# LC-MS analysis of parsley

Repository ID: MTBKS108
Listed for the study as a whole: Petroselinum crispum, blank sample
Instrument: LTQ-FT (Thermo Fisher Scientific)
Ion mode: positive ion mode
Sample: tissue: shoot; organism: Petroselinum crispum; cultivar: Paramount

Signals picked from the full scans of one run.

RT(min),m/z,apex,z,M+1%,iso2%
71.60,614.319,1.2e5,-,-,-
71.60,552.891,1.0e5,-,-,-
71.60,691.104,9.4e4,-,-,-
71.60,452.065,7.7e4,-,-,-
71.60,394.926,4.2e4,-,-,-
71.66,614.339,9.3e4,-,-,-
71.66,614.330,9.2e4,-,-,-
71.66,552.902,8.2e4,-,-,-
71.66,691.130,7.7e4,-,-,-
71.66,502.639,5.4e4,-,-,-
71.66,789.849,4.5e4,-,-,-
71.66,921.475,3.9e4,-,-,-
71.69,691.117,7.6e4,-,-,-
71.69,497.311,6.3e4,1,37,-
71.69,515.321,5.0e4,-,-,-
71.69,715.329,4.5e4,1,57,-
71.69,1105.761,4.0e4,-,-,-
71.72,699.355,6.3e4,1,36,-
71.72,353.268,5.0e4,-,-,-
71.75,614.312,7.7e4,-,-,-
71.84,552.895,4.5e4,-,-,-
72.00,614.298,4.1e4,-,-,-
72.23,217.050,9.4e4,-,-,-
72.38,409.162,5.8e4,1,23,-
72.45,795.335,4.4e4,1,43,13
72.51,249.206,4.6e4,1,16,-
72.63,249.206,4.8e4,1,22,-
72.75,614.300,4.0e4,-,-,-
72.92,990.599,1.5e5,1,51,15
72.92,525.246,1.2e5,1,32,-
72.92,973.573,1.0e5,1,61,17
72.92,955.562,5.1e4,1,48,-
72.94,995.555,9.3e4,1,63,17
72.94,502.630,4.7e4,-,-,-
72.99,1011.529,4.5e4,1,64,22
72.99,502.638,4.1e4,-,-,-
73.02,509.272,1.4e5,-,-,-
73.02,614.310,1.0e5,-,-,-
73.02,691.095,9.2e4,-,-,-
73.05,552.888,1.2e5,-,-,-
73.05,739.369,5.2e4,-,-,-
73.07,552.849,1.2e5,-,-,-
73.07,677.374,1.0e5,1,38,-
73.07,502.592,7.3e4,-,-,-
73.07,694.400,6.0e4,-,-,-
73.10,552.868,1.5e5,-,-,-
73.10,502.608,8.8e4,-,-,-
73.10,460.725,5.2e4,-,-,-
73.10,1348.917,5.2e4,-,-,-
73.10,480.170,4.0e4,-,-,-
73.13,673.220,1.1e5,-,-,-
73.13,502.623,9.9e4,-,-,-
73.13,789.828,9.3e4,-,-,-
73.13,394.921,7.8e4,-,-,-
73.13,839.161,6.9e4,-,-,-
73.13,460.738,6.5e4,-,-,-
73.13,481.779,6.2e4,-,-,-
73.13,425.299,5.9e4,-,-,-
73.13,253.079,5.9e4,-,-,-
73.13,368.591,5.2e4,-,-,-
73.13,671.962,5.1e4,-,-,-
73.15,843.097,1.3e5,-,-,-
73.15,552.894,1.3e5,-,-,-
73.15,1120.609,1.3e5,-,-,-
73.15,1124.113,1.2e5,-,-,-
73.15,929.452,9.4e4,1,46,-
73.15,612.646,9.2e4,-,-,-
73.15,502.631,7.7e4,-,-,-
73.15,519.587,7.0e4,2,58,-
73.15,846.073,6.5e4,-,-,-
73.15,520.716,5.7e4,2,43,-
73.15,479.850,5.3e4,-,-,-
73.15,615.794,5.3e4,-,-,-
73.15,559.449,5.2e4,-,-,-
73.15,674.483,5.2e4,-,-,-
73.15,1129.411,4.6e4,-,-,-
73.15,561.634,4.0e4,-,-,-
73.15,253.088,4.0e4,-,-,-
73.18,516.972,1.4e5,-,-,-
73.18,614.741,1.3e5,-,-,-
73.18,562.073,1.2e5,-,-,-
73.18,1127.638,1.1e5,-,-,-
73.18,560.321,9.7e4,-,-,-
73.18,1125.873,7.9e4,-,-,-
73.18,610.565,6.9e4,-,-,-
73.18,845.079,6.2e4,-,-,-
73.18,450.506,5.4e4,-,-,-
73.18,751.774,5.3e4,-,-,-
73.18,516.230,5.0e4,-,-,-
73.18,562.513,4.1e4,-,-,-
73.21,747.087,1.2e5,-,-,-
73.21,675.751,1.1e5,-,-,-
73.21,518.463,1.1e5,-,-,-
73.21,561.195,1.0e5,-,-,-
73.21,677.024,1.0e5,-,-,-
73.21,748.643,1.0e5,-,-,-
73.21,1122.358,9.6e4,-,-,-
73.21,481.134,9.5e4,-,-,-
73.21,394.901,8.7e4,-,-,-
73.21,613.692,8.1e4,-,-,-
73.21,518.838,7.8e4,-,-,-
73.21,563.836,7.7e4,-,-,-
73.21,483.723,7.3e4,-,-,-
73.21,921.413,6.5e4,-,-,-
73.21,425.278,6.4e4,-,-,-
73.21,483.073,6.1e4,-,-,-
73.21,966.123,6.1e4,-,-,-
73.21,520.339,5.0e4,-,-,-
73.21,1118.865,4.6e4,-,-,-
73.21,560.758,4.6e4,-,-,-
73.21,564.722,4.5e4,-,-,-
73.21,963.534,4.4e4,-,-,-
73.21,524.137,4.4e4,-,-,-
73.21,451.071,4.2e4,-,-,-
73.24,691.083,1.4e5,-,-,-
73.24,253.089,1.1e5,1,19,21
73.24,518.090,7.0e4,-,-,-
73.24,552.847,6.2e4,-,-,-
73.24,1343.878,5.2e4,-,-,-
73.24,519.963,5.0e4,-,-,-
73.24,394.906,4.5e4,-,-,-
73.24,960.958,4.2e4,-,-,-
73.27,750.205,1.3e5,-,-,-
73.27,1382.122,8.1e4,-,-,-
73.27,789.801,7.5e4,-,-,-
73.27,1105.711,6.9e4,-,-,-
73.27,394.911,6.4e4,-,-,-
73.27,480.491,5.9e4,-,-,-
73.27,425.288,5.6e4,-,-,-
73.27,368.583,5.3e4,-,-,-
73.27,840.142,4.9e4,-,-,-
73.27,460.728,4.8e4,-,-,-
73.27,480.812,4.1e4,-,-,-
73.27,450.224,3.9e4,-,-,-
73.27,450.788,3.9e4,-,-,-
73.29,967.423,1.2e5,-,-,-
73.29,959.676,1.0e5,-,-,-
73.29,847.070,8.2e4,-,-,-
73.29,482.102,5.3e4,-,-,-
73.29,532.626,4.9e4,-,-,-
73.29,841.125,4.9e4,-,-,-
73.29,368.580,4.5e4,-,-,-
73.31,502.620,9.3e4,-,-,-
73.31,650.176,8.2e4,2,94,-
73.31,789.814,8.0e4,-,-,-
73.31,460.734,6.0e4,-,-,-
73.31,921.441,5.7e4,-,-,-
73.31,425.294,5.6e4,-,-,-
73.31,1354.000,5.2e4,-,-,-
73.34,502.614,1.1e5,-,-,-
73.34,394.914,6.3e4,-,-,-
73.34,368.586,5.7e4,-,-,-
73.38,502.624,4.2e4,-,-,-
73.60,476.277,8.7e4,1,25,-
73.82,254.089,4.1e4,-,-,-
73.84,259.180,5.2e4,1,15,-
73.95,615.404,1.3e5,1,44,9
73.98,259.180,9.2e4,1,16,-
74.95,614.323,4.9e4,-,-,-
75.06,750.204,9.4e4,-,-,-
75.08,287.084,7.5e4,-,-,-
75.08,614.327,7.3e4,-,-,-
75.10,650.223,7.2e4,-,-,-
75.10,622.159,4.7e4,2,93,-
75.12,492.612,1.1e5,2,51,-
75.12,751.200,7.1e4,-,-,-
75.12,765.202,6.5e4,2,83,-
75.12,630.145,5.5e4,2,63,-
75.12,608.157,5.1e4,-,-,-
75.12,671.153,3.9e4,-,-,-
75.15,552.887,1.4e5,-,-,-
75.15,502.626,9.2e4,-,-,-
75.15,641.261,7.7e4,1,49,-
75.15,394.922,5.3e4,-,-,-
75.15,368.595,4.6e4,-,-,-
75.15,893.237,4.6e4,1,75,-
75.15,425.303,4.2e4,-,-,-
75.15,584.158,3.9e4,-,-,-
75.17,484.625,5.7e4,-,-,-
75.17,233.044,3.9e4,-,-,-
75.19,328.118,1.2e5,1,17,-
75.19,502.601,6.0e4,-,-,-
75.21,502.617,1.3e5,-,-,-
75.21,789.816,9.4e4,-,-,-
75.21,394.916,6.6e4,-,-,-
75.21,425.293,6.5e4,-,-,-
75.21,593.654,5.2e4,-,-,-
75.24,244.060,1.1e5,-,-,-
75.24,673.100,9.1e4,-,-,-
75.24,552.852,6.4e4,-,-,-
75.24,425.290,4.5e4,-,-,-
75.24,745.540,4.1e4,-,-,-
75.24,552.844,4.0e4,-,-,-
75.24,620.212,3.9e4,-,-,-
75.24,327.639,3.9e4,-,-,-
75.26,502.608,1.3e5,-,-,-
75.26,603.186,1.2e5,1,40,-
75.26,789.798,1.0e5,-,-,-
75.26,1105.700,8.9e4,-,-,-
75.26,651.155,6.9e4,-,-,-
75.26,921.424,6.9e4,-,-,-
75.26,622.238,6.4e4,-,-,-
75.26,368.582,6.4e4,-,-,-
75.26,490.133,6.2e4,-,-,-
75.26,425.283,6.1e4,-,-,-
75.26,615.793,5.8e4,-,-,-
75.26,599.137,5.3e4,-,-,-
75.26,469.619,5.0e4,2,65,-
75.26,750.987,4.4e4,-,-,-
75.28,560.322,1.4e5,-,-,-
75.28,747.088,1.4e5,-,-,-
75.28,959.677,1.4e5,-,-,-
75.28,612.647,1.3e5,-,-,-
75.28,518.464,1.3e5,-,-,-
75.28,748.643,1.3e5,-,-,-
75.28,675.751,1.2e5,-,-,-
75.28,563.835,1.0e5,-,-,-
75.28,1343.880,9.5e4,-,-,-
75.28,610.567,8.8e4,-,-,-
75.28,584.661,8.5e4,-,-,-
75.28,480.492,7.7e4,-,-,-
75.28,612.661,7.6e4,2,67,-
75.28,751.773,7.5e4,-,-,-
75.28,1353.998,7.4e4,-,-,-
75.28,616.143,6.8e4,-,-,-
75.28,564.720,6.4e4,-,-,-
75.28,519.963,5.7e4,-,-,-
75.28,879.737,5.4e4,-,-,-
75.28,957.124,5.3e4,-,-,-
75.28,1162.369,5.2e4,1,56,-
75.28,480.171,4.6e4,-,-,-
75.28,450.224,4.3e4,-,-,-
75.28,329.121,3.9e4,-,-,-
75.28,604.213,3.9e4,2,90,-
75.30,677.022,1.2e5,-,-,-
75.30,481.134,1.1e5,-,-,-
75.30,789.846,1.1e5,-,-,-
75.30,839.163,7.8e4,-,-,-
75.30,481.779,6.7e4,-,-,-
75.30,483.073,6.6e4,-,-,-
75.30,482.102,6.6e4,-,-,-
75.30,921.483,6.2e4,-,-,-
75.30,562.512,5.1e4,-,-,-
75.30,516.726,4.1e4,-,-,-
75.33,562.073,1.4e5,-,-,-
75.33,561.196,1.3e5,-,-,-
75.33,244.060,1.1e5,-,-,-
75.33,879.236,1.1e5,-,-,-
75.33,847.068,1.0e5,-,-,-
75.33,859.260,1.0e5,1,54,-
75.33,469.620,9.1e4,-,-,-
75.33,518.838,8.7e4,-,-,-
75.33,483.722,8.2e4,-,-,-
75.33,966.121,7.8e4,-,-,-
75.33,519.587,7.3e4,2,69,-
75.33,607.154,6.8e4,-,-,-
75.33,450.506,6.5e4,-,-,-
75.33,516.231,5.9e4,-,-,-
75.33,1129.408,5.9e4,-,-,-
75.33,735.165,4.9e4,2,71,-
75.33,451.070,4.6e4,-,-,-
75.33,517.345,4.1e4,-,-,-
75.33,450.788,4.1e4,-,-,-
75.35,1120.611,1.4e5,-,-,-
75.35,1124.113,1.3e5,-,-,-
75.35,1127.637,1.3e5,-,-,-
75.35,673.221,1.2e5,-,-,-
75.35,1122.360,1.2e5,-,-,-
75.35,502.629,1.2e5,-,-,-
75.35,1125.872,9.2e4,-,-,-
75.35,590.202,8.8e4,1,35,-
75.35,846.072,8.2e4,-,-,-
75.35,518.090,8.1e4,-,-,-
75.35,601.639,7.6e4,-,-,-
75.35,394.920,6.9e4,-,-,-
75.35,671.963,6.3e4,-,-,-
75.35,560.759,6.2e4,-,-,-
75.35,368.588,5.7e4,-,-,-
75.35,425.302,5.6e4,-,-,-
75.35,674.484,5.4e4,-,-,-
75.35,614.345,5.2e4,-,-,-
75.35,552.911,5.1e4,-,-,-
75.35,253.086,5.1e4,-,-,-
75.35,743.176,4.9e4,2,128,-
75.35,674.103,4.8e4,-,-,-
75.35,476.609,4.1e4,-,-,-
75.35,611.131,4.0e4,-,-,-
75.38,287.095,1.4e5,-,-,-
75.38,789.828,1.1e5,-,-,-
75.38,584.160,9.5e4,1,28,-
75.38,479.851,6.4e4,-,-,-
75.38,559.450,5.9e4,-,-,-
75.38,1348.918,5.9e4,-,-,-
75.38,622.634,5.6e4,-,-,-
75.38,841.126,5.2e4,-,-,-
75.38,840.144,5.2e4,-,-,-
75.38,595.157,5.1e4,-,-,-
75.38,963.534,5.1e4,-,-,-
75.38,764.778,4.9e4,2,100,-
75.38,599.376,4.6e4,-,-,-
75.38,480.813,4.5e4,-,-,-
75.38,1118.868,4.5e4,-,-,-
75.40,502.623,9.9e4,-,-,-
75.40,490.133,9.9e4,2,75,-
75.40,613.692,9.1e4,-,-,-
75.40,1105.742,8.8e4,-,-,-
75.40,612.662,7.5e4,1,39,-
75.40,599.637,7.4e4,-,-,-
75.40,621.737,7.3e4,-,-,-
75.40,520.715,6.9e4,-,-,-
75.40,845.078,6.9e4,-,-,-
75.40,561.634,5.0e4,-,-,-
75.40,460.739,4.7e4,-,-,-
75.40,477.597,4.1e4,-,-,-
75.42,960.959,5.3e4,-,-,-
75.45,614.282,6.4e4,-,-,-
75.45,425.294,5.7e4,-,-,-
75.45,460.734,5.5e4,-,-,-
75.45,520.339,5.3e4,-,-,-
75.45,599.137,4.8e4,-,-,-
75.48,767.210,6.3e4,1,40,-
75.48,286.084,4.4e4,-,-,-
75.50,691.088,1.4e5,-,-,-
75.50,789.811,8.0e4,-,-,-
75.50,502.610,6.8e4,-,-,-
75.50,813.230,6.5e4,1,47,-
75.50,517.185,6.3e4,-,-,-
75.50,921.441,5.4e4,-,-,-
75.50,253.086,4.2e4,-,-,-
75.50,499.119,3.9e4,-,-,-
75.53,678.174,6.5e4,2,60,-
75.53,368.589,6.4e4,-,-,-
75.53,711.243,3.9e4,1,57,-
75.55,751.236,8.6e4,1,40,-
75.58,813.732,6.7e4,-,-,-
75.76,552.912,4.1e4,-,-,-
75.92,220.169,7.6e4,-,-,-
75.95,518.324,1.4e5,1,29,-
75.98,696.416,1.0e5,1,36,11
75.98,661.379,6.4e4,1,36,-
76.01,701.371,4.2e4,1,33,-
76.04,615.404,3.9e4,1,44,-
76.06,614.304,5.4e4,-,-,-
76.11,221.172,6.8e4,-,-,-
76.14,614.327,6.4e4,-,-,-
76.14,502.634,3.9e4,-,-,-
76.17,552.891,6.0e4,-,-,-
76.17,691.109,6.0e4,-,-,-
76.22,614.293,5.4e4,-,-,-
76.22,552.867,4.9e4,-,-,-
76.22,261.196,4.4e4,1,23,-
76.27,614.320,7.0e4,-,-,-
76.27,402.357,5.9e4,-,-,-
76.27,439.332,4.9e4,1,33,-
76.32,552.881,6.0e4,-,-,-
76.32,691.091,5.7e4,-,-,-
76.34,502.621,4.0e4,-,-,-
76.40,614.306,6.9e4,-,-,-
76.40,552.873,5.1e4,-,-,-
76.45,614.336,4.5e4,-,-,-
76.45,552.904,3.9e4,-,-,-
76.47,715.274,5.3e4,1,42,-
76.94,614.304,4.0e4,-,-,-
76.97,495.162,4.3e4,1,33,-
77.03,489.285,1.2e5,1,26,5
77.03,529.277,6.1e4,-,-,-
77.03,545.251,4.1e4,-,-,-
77.36,273.196,9.8e4,-,-,-
77.46,273.196,1.3e5,1,20,-
77.46,679.390,5.2e4,1,37,-
77.57,471.295,8.2e4,1,32,-
77.57,506.332,8.0e4,-,-,-
77.57,489.306,7.4e4,1,24,-
77.72,287.091,8.3e4,1,17,-
77.83,614.345,4.0e4,-,-,-
77.90,691.120,4.7e4,-,-,-
77.94,614.331,5.8e4,-,-,-
77.94,552.898,5.0e4,-,-,-
77.98,1469.421,1.1e5,3,278,-
77.98,691.112,5.3e4,-,-,-
78.02,1116.049,4.8e4,2,86,-
78.02,1102.508,4.0e4,2,119,-
78.07,614.321,6.7e4,-,-,-
78.07,552.889,5.9e4,-,-,-
78.10,691.104,4.2e4,-,-,-
78.21,287.091,6.6e4,1,19,-
78.27,691.092,4.2e4,-,-,-
78.31,337.274,1.0e5,1,22,-
78.31,836.508,7.8e4,1,46,22
78.31,955.579,7.1e4,1,46,16
78.31,478.283,6.6e4,1,24,-
78.34,739.418,6.7e4,1,45,15
78.34,614.307,4.8e4,-,-,-
78.34,552.879,4.2e4,-,-,-
78.36,381.203,9.3e4,1,23,-
78.39,552.896,4.1e4,-,-,-
78.42,614.342,4.5e4,-,-,-
78.44,552.906,4.1e4,-,-,-
78.85,614.288,4.0e4,-,-,-
78.90,614.306,4.6e4,-,-,-
